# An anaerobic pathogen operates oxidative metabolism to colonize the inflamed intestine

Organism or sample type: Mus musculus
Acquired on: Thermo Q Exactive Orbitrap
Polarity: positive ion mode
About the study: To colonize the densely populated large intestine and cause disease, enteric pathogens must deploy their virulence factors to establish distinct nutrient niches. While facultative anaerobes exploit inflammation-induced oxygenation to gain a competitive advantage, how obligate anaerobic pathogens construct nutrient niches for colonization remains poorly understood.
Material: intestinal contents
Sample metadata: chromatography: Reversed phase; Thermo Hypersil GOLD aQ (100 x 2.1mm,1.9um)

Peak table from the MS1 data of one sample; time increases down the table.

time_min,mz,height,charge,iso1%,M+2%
1.40,270.1685,1.5e6,-,-,-
1.40,202.6233,1.2e6,-,-,-
1.40,266.6580,1.2e6,-,-,-
1.40,243.1452,1.0e6,-,-,-
1.40,272.6579,9.5e5,-,-,-
1.40,245.1371,8.7e5,-,-,-
1.40,211.4588,8.5e5,-,-,-
1.40,218.1500,8.5e5,-,-,-
1.40,215.6186,8.3e5,-,-,-
1.40,301.1506,8.5e6,1,15,-
1.40,166.1208,7.7e6,2,19,-
1.40,189.1234,7.6e6,1,8,-
1.40,195.1235,7.4e6,2,17,-
1.40,194.6315,7.3e6,2,18,-
1.40,231.0976,7.1e6,1,9,-
1.40,414.7139,7.0e6,2,36,-
1.40,182.0813,6.7e6,1,11,-
1.40,190.1075,6.3e6,1,9,-
1.40,446.1516,5.8e6,1,17,-
1.40,174.1182,4.9e6,2,16,-
1.40,271.1525,4.8e6,2,27,-
1.40,123.0553,4.2e6,-,-,-
1.40,175.1079,4.2e6,-,-,-
1.40,97.0762,4.2e6,-,-,-
1.40,244.1293,3.8e6,-,-,-
1.40,374.2396,3.7e6,-,-,-
1.40,388.2552,3.6e6,1,16,-
1.40,187.6237,3.6e6,2,15,-
1.40,317.2183,3.3e6,1,15,-
1.40,247.1251,3.3e6,-,-,-
1.40,234.4733,3.1e6,3,28,-
1.40,351.2061,3.0e6,2,23,-
1.40,287.1768,2.9e6,2,31,-
1.40,362.0857,2.8e6,-,-,-
1.40,216.6264,2.8e6,2,16,-
1.40,143.1180,2.8e6,-,-,-
1.40,202.1187,2.7e6,-,-,-
1.40,168.1132,2.7e6,-,-,-
1.40,290.1346,2.6e6,1,19,-
1.40,231.1396,2.5e6,2,21,-
1.40,315.1661,2.5e6,-,-,-
1.40,288.6585,2.4e6,2,20,-
1.40,345.1767,2.3e6,-,-,-
1.40,201.6267,2.3e6,1,21,-
1.40,359.1923,2.3e6,-,-,-
1.40,148.0427,2.2e6,-,-,-
1.40,347.1560,2.2e6,-,-,-
1.40,231.1341,2.2e6,-,-,-
1.40,285.1556,2.2e6,-,-,-
1.40,186.1182,2.1e6,-,-,-
1.40,375.2237,2.1e6,-,-,-
1.40,375.1509,2.1e6,-,-,-
1.40,331.1610,2.1e6,-,-,-
1.40,206.6133,2.1e6,-,-,-
1.40,86.0969,2.0e6,-,-,-
1.40,286.0967,2.0e6,-,-,-
1.40,188.0918,2.0e6,-,-,-
1.40,302.1346,2.0e6,-,-,-
1.40,461.2716,1.8e6,-,-,-
1.40,326.1821,1.8e6,-,-,-
1.40,419.2137,1.7e6,-,-,-
1.40,316.6842,1.7e6,2,39,-
1.40,391.1457,1.7e6,-,-,-
1.40,418.2658,1.7e6,-,-,-
1.40,102.0551,1.6e6,-,-,-
1.40,209.6367,1.6e6,-,-,-
1.40,320.1451,1.6e6,-,-,-
1.40,432.1725,1.6e6,-,-,-
1.40,254.0771,1.5e6,-,-,-
1.40,310.1396,1.5e6,-,-,-
1.40,507.1570,1.4e6,-,-,-
1.40,147.1129,1.4e6,-,-,-
1.40,343.1611,1.4e6,-,-,-
1.40,276.1554,1.4e6,-,-,-
1.40,412.2188,1.3e6,-,-,-
1.40,128.1070,1.3e6,-,-,-
1.40,258.1449,1.3e6,-,-,-
1.40,258.1743,1.3e6,-,-,-
1.40,286.1397,1.3e6,-,-,-
1.40,146.0925,1.2e6,-,-,-
1.40,273.1738,1.2e6,-,-,-
1.40,171.1129,1.2e6,-,-,-
1.40,319.1400,1.2e6,-,-,-
1.40,102.0915,1.1e6,-,-,-
1.40,294.6893,1.1e6,-,-,-
1.40,404.2140,1.1e6,-,-,-
1.40,521.1727,1.1e6,-,-,-
1.40,259.1400,1.1e6,-,-,-
1.40,243.1214,1.1e6,-,-,-
1.40,178.6001,1.1e6,-,-,-
1.40,260.1605,1.1e6,-,-,-
1.40,185.7837,1.1e6,-,-,-
1.40,338.0745,1.1e6,-,-,-
1.40,370.1971,1.1e6,-,-,-
1.40,262.1397,1.0e6,-,-,-
1.40,180.4483,1.0e6,-,-,-
1.40,274.1397,1.0e6,-,-,-
1.40,359.2399,1.0e6,-,-,-
1.40,196.0718,9.9e5,-,-,-
1.40,341.1737,9.9e5,3,63,-
1.40,154.0975,9.8e5,-,-,-
1.40,244.1712,9.7e5,-,-,-
1.40,364.1976,9.5e5,-,-,-
1.40,275.1348,9.5e5,-,-,-
1.40,333.1766,9.5e5,-,-,-
1.40,191.7872,9.5e5,-,-,-
1.40,357.1403,9.2e5,-,-,-
1.40,254.6531,9.2e5,-,-,-
1.40,278.1168,9.2e5,-,-,-
1.40,462.1828,9.2e5,-,-,-
1.40,422.7477,9.1e5,-,-,-
1.40,327.1298,8.9e5,-,-,-
1.40,377.1665,8.6e5,-,-,-
1.40,636.1993,8.5e5,-,-,-
1.40,269.1131,8.5e5,-,-,-
1.40,308.1764,8.4e5,-,-,-
1.40,387.1985,8.3e5,-,-,-
1.40,360.1400,8.3e5,-,-,-
1.41,113.0345,7.6e6,-,-,-
1.41,104.0529,7.4e6,-,-,-
1.41,204.1344,6.5e6,1,8,-
1.41,159.1129,6.1e6,2,15,-
1.41,289.1393,5.6e6,1,13,9
1.41,245.0769,5.1e6,1,12,-
1.41,217.1184,4.9e6,1,13,-
1.41,208.0639,4.5e6,-,-,-
1.41,347.2288,4.3e6,1,14,-
1.41,274.0920,4.0e6,1,13,-
1.41,256.1291,3.9e6,1,13,-
1.41,322.0798,3.8e6,1,11,-
1.41,259.1289,3.7e6,-,-,-
1.41,140.0343,3.6e6,-,-,-
1.41,160.0605,3.4e6,-,-,-
1.41,180.1238,3.2e6,2,19,-
1.41,389.2393,2.8e6,1,21,-
1.41,331.1247,2.3e6,-,-,-
1.41,260.1969,2.1e6,-,-,-
1.41,215.1391,2.1e6,-,-,-
1.41,287.1349,2.0e6,-,-,-
1.41,116.0706,1.8e6,-,-,-
1.41,295.1572,1.5e6,-,-,-
1.41,227.1027,1.5e6,-,-,-
1.41,427.2116,1.5e6,2,49,-
1.41,126.0550,1.5e6,-,-,-
1.41,245.6291,1.4e6,-,-,-
1.41,356.1927,1.3e6,-,-,-
1.41,258.1085,1.3e6,-,-,-
1.41,306.1295,1.1e6,-,-,-
1.41,430.1567,1.1e6,-,-,-
1.41,310.1760,1.0e6,-,-,-
1.41,112.0392,1.0e6,-,-,-
1.41,226.1305,1.0e6,-,-,-
1.41,409.1816,1.0e6,-,-,-
1.41,242.1135,9.9e5,-,-,-
1.41,273.1193,9.7e5,-,-,-
1.41,405.1616,9.6e5,-,-,-
1.41,126.0914,9.4e5,-,-,-
1.41,238.1474,9.2e5,-,-,-
1.41,295.4079,9.1e5,-,-,-
1.41,173.1398,9.1e5,-,-,-
1.41,378.0808,8.9e5,-,-,-
1.41,450.2557,8.6e5,-,-,-
1.41,245.1497,4.8e6,1,12,-
1.41,345.1404,3.2e6,-,-,-
1.41,312.1110,3.1e6,1,23,-
1.41,361.2443,2.8e6,1,20,-
1.41,245.1133,2.7e6,-,-,-
1.41,222.6446,2.1e6,2,31,-
1.41,112.0504,1.5e6,-,-,-
1.41,348.1400,1.5e6,-,-,-
1.41,393.2069,1.2e6,3,58,-
1.41,151.0579,1.2e6,-,-,-
1.41,288.1554,1.1e6,-,-,-
1.41,291.0822,1.1e6,-,-,-
1.41,238.0935,9.8e5,-,-,-
1.41,384.1875,9.6e5,-,-,-
1.41,416.1774,9.3e5,-,-,-
1.41,435.1721,8.6e5,-,-,-
1.42,384.1512,4.7e6,1,19,-
1.42,181.1260,4.4e6,2,22,-
1.42,331.2338,4.3e6,1,14,-
1.42,209.1265,2.3e6,-,-,-
1.42,235.1190,2.2e6,-,-,-
1.42,458.1880,2.1e6,-,-,-
1.42,170.0812,1.8e6,-,-,-
1.42,248.1493,1.7e6,-,-,-
1.42,318.1296,1.6e6,-,-,-
1.42,359.1560,1.5e6,-,-,-
1.42,277.1030,9.5e5,-,-,-
1.42,208.6345,1.6e6,2,26,-
1.42,283.1288,1.2e6,-,-,-
1.43,173.1160,2.4e6,2,19,-
1.43,345.2244,9.8e5,-,-,-
1.43,241.1547,5.4e6,1,13,-
1.43,158.0925,2.1e6,-,-,-
1.43,515.2098,1.4e6,1,33,-
1.43,323.1826,4.6e6,1,15,-
1.43,184.0606,3.0e6,-,-,-
1.43,238.1550,1.1e6,-,-,-
1.44,541.2730,1.3e6,1,21,-
1.44,186.1238,9.4e5,-,-,-
1.44,188.1282,4.4e6,1,9,-
1.44,213.1234,2.7e6,-,-,-
1.44,136.0618,2.1e6,-,-,-
1.44,200.1031,1.3e6,-,-,-
1.44,365.1819,1.3e6,1,15,-
1.45,188.1213,1.3e6,2,26,-
1.45,131.0638,1.2e6,-,-,-
1.45,144.1020,1.0e6,-,-,-
1.45,375.2347,1.0e6,-,-,-
1.45,264.1443,9.0e5,-,-,-
1.46,213.1234,4.4e6,1,9,-
1.46,256.0928,1.0e6,-,-,-
1.46,189.1146,8.8e5,2,18,-
1.46,159.1129,4.8e6,2,13,-
1.46,317.2183,4.5e6,1,14,-
1.46,219.1340,3.1e6,1,10,-
1.46,236.1129,2.8e6,1,10,-
1.46,204.0868,1.4e6,-,-,-
1.46,291.1549,1.1e6,1,13,-
1.46,195.1291,9.5e5,-,-,-
1.46,329.1819,9.0e5,1,16,-
1.47,148.0969,3.2e6,1,6,-
1.47,285.6659,2.2e6,2,28,-
1.47,233.1133,2.0e6,-,-,-
1.47,324.1302,1.1e6,1,16,-
1.47,341.1455,9.2e5,1,18,-
1.47,201.6267,8.5e5,2,24,-
1.47,180.1364,3.5e6,2,18,-
1.47,162.0762,3.4e6,1,7,10
1.47,180.1238,2.7e6,2,17,-
1.47,110.0600,3.5e6,1,7,-
1.47,359.2400,2.4e6,1,14,-
1.47,334.1131,1.1e6,1,14,-
1.48,362.0858,4.6e6,1,12,-
1.48,123.0440,4.4e6,1,9,-
1.48,147.5943,2.8e6,-,-,-
1.48,244.1838,1.4e6,2,24,-
1.48,186.1182,1.4e6,2,25,-
1.48,359.2651,1.3e6,1,20,-
1.48,362.1556,1.1e6,-,-,-
1.48,417.1866,1.1e6,-,-,-
1.48,120.0808,8.6e5,-,-,-
1.48,370.1608,8.5e5,1,14,-
1.48,294.1812,3.8e6,1,17,-
1.48,374.1193,2.2e6,1,15,-
1.48,389.2393,2.1e6,1,17,-
1.48,289.1505,2.0e6,1,11,-
1.48,195.1235,1.8e6,2,19,-
1.48,570.3246,1.7e6,1,32,-
1.49,190.0711,4.3e6,1,8,-
1.49,147.0441,2.7e6,1,11,-
1.49,371.1448,2.6e6,1,22,-
1.49,119.0492,2.5e6,1,10,-
1.49,363.1547,2.0e6,1,19,-
1.49,91.0546,1.8e6,-,-,-
1.49,245.6473,1.6e6,2,20,-
1.49,95.0494,1.2e6,-,-,-
1.49,493.2930,1.4e6,2,46,-
1.50,269.1607,1.9e6,1,12,-
1.50,248.1493,1.0e6,1,16,-
1.50,199.4554,1.2e6,3,37,-
1.50,253.1067,1.3e6,-,-,-
1.50,298.6793,1.2e6,2,30,-
1.51,136.0619,5.9e6,1,6,-
1.51,401.1666,1.2e6,1,18,-
1.51,200.1212,4.9e6,2,18,-
1.51,374.2033,4.5e6,1,15,-
1.51,260.1605,2.7e6,1,11,-
1.51,375.1920,1.3e6,1,18,-
1.52,209.1265,6.7e6,-,-,-
1.52,417.2455,5.0e6,1,21,-
1.52,375.2237,3.1e6,1,22,-
1.52,324.5259,1.6e6,3,44,-
1.52,261.1760,1.1e6,2,28,-
1.52,186.1126,1.0e6,1,16,17
1.52,535.2008,9.1e5,1,22,-
1.52,567.1907,8.8e5,1,19,-
1.52,363.1641,2.7e6,2,34,-
1.53,152.0568,8.6e6,1,6,-
1.53,188.1156,3.1e6,2,19,-
1.53,173.1160,1.9e6,2,14,-
1.53,200.1030,1.8e6,1,10,-
1.53,345.2244,1.2e6,1,15,-
1.53,200.1213,4.2e6,2,21,-
1.53,379.1281,9.4e5,1,17,-
1.54,168.0148,1.6e6,-,-,-
1.54,141.0340,5.4e6,-,-,-
1.54,297.1445,2.3e6,1,15,-
1.54,486.2852,2.1e6,2,42,-
1.54,520.1899,1.6e6,1,19,-
1.54,306.1482,1.2e6,1,16,-
1.54,450.1619,1.1e6,1,22,-
1.54,552.1797,1.6e6,1,19,-
1.54,367.1612,1.0e6,1,20,-
1.54,259.6448,9.7e5,2,27,-
1.55,219.1340,2.9e6,1,11,-
1.55,288.1189,4.8e6,1,12,-
1.55,541.1570,2.8e6,1,21,-
1.55,174.1238,2.6e6,1,8,-
1.55,311.1236,1.5e6,1,14,-
1.55,138.0429,8.7e5,-,-,-
1.56,141.0340,8.5e6,1,5,-
1.56,273.0761,6.9e6,1,12,-
1.56,247.1289,2.8e6,1,10,-
1.56,291.0698,1.1e6,-,-,-
1.57,233.1497,5.3e6,1,12,-
1.57,180.1364,3.0e6,2,21,-
1.57,230.1024,2.2e6,-,-,-
1.57,501.2303,8.8e5,1,21,-
1.57,359.2651,1.2e6,1,21,-
1.57,223.0206,1.2e6,-,-,-
1.57,221.0955,1.2e6,-,-,-
1.57,334.1608,9.2e5,1,14,-
1.57,524.1735,9.1e5,1,17,-
1.57,256.0928,3.0e6,1,12,-
1.57,259.1289,1.6e6,1,14,-
1.58,440.2252,4.7e6,1,18,-
1.58,377.1666,1.4e6,1,15,-
1.58,328.1601,1.0e6,1,16,-
1.58,220.6164,1.5e6,2,19,-
1.58,283.1401,8.7e5,-,-,-
1.59,304.1503,4.7e6,1,13,-
1.59,172.1082,3.6e6,1,7,-
1.59,211.6236,8.4e5,2,27,-
1.60,215.1392,1.7e6,1,13,-
1.61,159.1493,4.9e6,1,9,-
1.61,194.1396,8.4e5,-,-,-
1.61,260.1606,3.8e6,1,11,-
1.61,322.1874,2.7e6,1,17,-
1.61,300.1190,1.4e6,1,12,-
1.61,406.1721,1.4e6,1,21,-
1.61,180.1238,1.2e6,2,21,-
1.61,237.1453,1.2e6,2,20,-
1.61,359.2400,9.1e5,1,16,-
1.61,161.5974,2.0e6,2,17,-
1.61,465.2094,1.4e6,-,-,-
1.61,202.1187,1.1e6,2,20,-
1.62,233.1084,1.4e6,2,24,-
1.62,101.0235,4.5e6,-,-,-
1.62,151.0616,2.5e6,1,7,-
1.62,270.1083,8.5e5,1,14,-
1.63,221.0922,3.6e6,1,10,-
1.63,269.1608,3.4e6,1,12,-
1.63,288.1455,2.4e6,1,16,-
1.63,361.1717,1.0e6,1,16,-
1.63,405.1881,2.0e6,1,19,11
1.63,103.0543,1.7e6,1,12,-
1.63,91.0546,9.0e5,-,-,-
1.64,223.6524,1.4e6,2,18,-
1.64,359.1560,1.1e6,1,19,-
1.64,503.2096,8.7e5,1,21,-
1.64,375.2238,2.9e6,-,-,-
1.64,362.1557,1.2e6,1,14,-
1.64,213.9798,1.1e6,-,-,-
1.64,119.0339,1.0e6,-,-,-
1.64,188.1157,2.4e6,2,13,-
1.64,337.1063,8.9e5,1,12,-
1.65,271.1401,6.7e6,1,13,-
1.65,132.0656,3.9e6,-,-,-
1.65,260.1969,1.6e6,1,18,-
1.65,188.0555,1.3e6,1,7,-
1.65,239.1027,1.2e6,-,-,-
1.65,458.2664,9.8e5,2,48,-
1.66,247.1289,8.1e6,1,12,-
1.66,290.1710,5.8e6,1,13,-
1.66,238.6395,2.5e6,2,24,-
1.66,476.2716,1.5e6,1,21,-
1.66,252.1448,1.3e6,2,21,-
1.66,636.2472,1.1e6,-,-,-
1.66,232.1293,2.5e6,1,10,-
1.66,253.1183,1.7e6,1,15,-
1.66,259.1527,1.5e6,2,29,-
1.67,246.1449,2.9e6,1,10,-
1.67,154.0476,1.3e6,-,-,-
1.67,266.1863,1.1e6,1,14,-
1.68,132.0656,7.0e6,1,6,-
1.68,90.0553,2.8e6,1,3,-
1.68,205.1079,2.4e6,2,23,-
1.68,232.0452,1.1e6,1,11,-
1.68,114.0549,8.5e5,-,-,-
1.68,118.0862,2.7e6,-,-,-
1.68,409.2081,1.3e6,1,18,-
1.68,386.6588,1.1e6,2,39,-
1.69,183.1129,1.0e6,2,19,-
1.69,86.0969,7.4e6,-,-,-
1.69,137.0459,5.1e6,-,-,-
1.70,233.1496,5.9e6,1,12,-
1.70,276.1554,9.0e5,-,-,-
1.71,257.1131,9.8e5,1,10,-
1.71,374.2396,5.1e6,1,19,-
1.71,212.1030,2.2e6,1,10,-
1.71,253.0930,8.8e5,1,11,-
1.71,187.6236,3.9e6,2,17,-
1.71,204.1344,1.5e6,1,9,-
1.72,194.1394,1.1e6,2,21,-
1.72,115.0753,9.2e5,-,-,-
1.72,87.1002,4.3e6,1,2,-
1.72,371.2288,9.8e5,-,-,-
1.72,387.2712,8.4e5,1,21,-
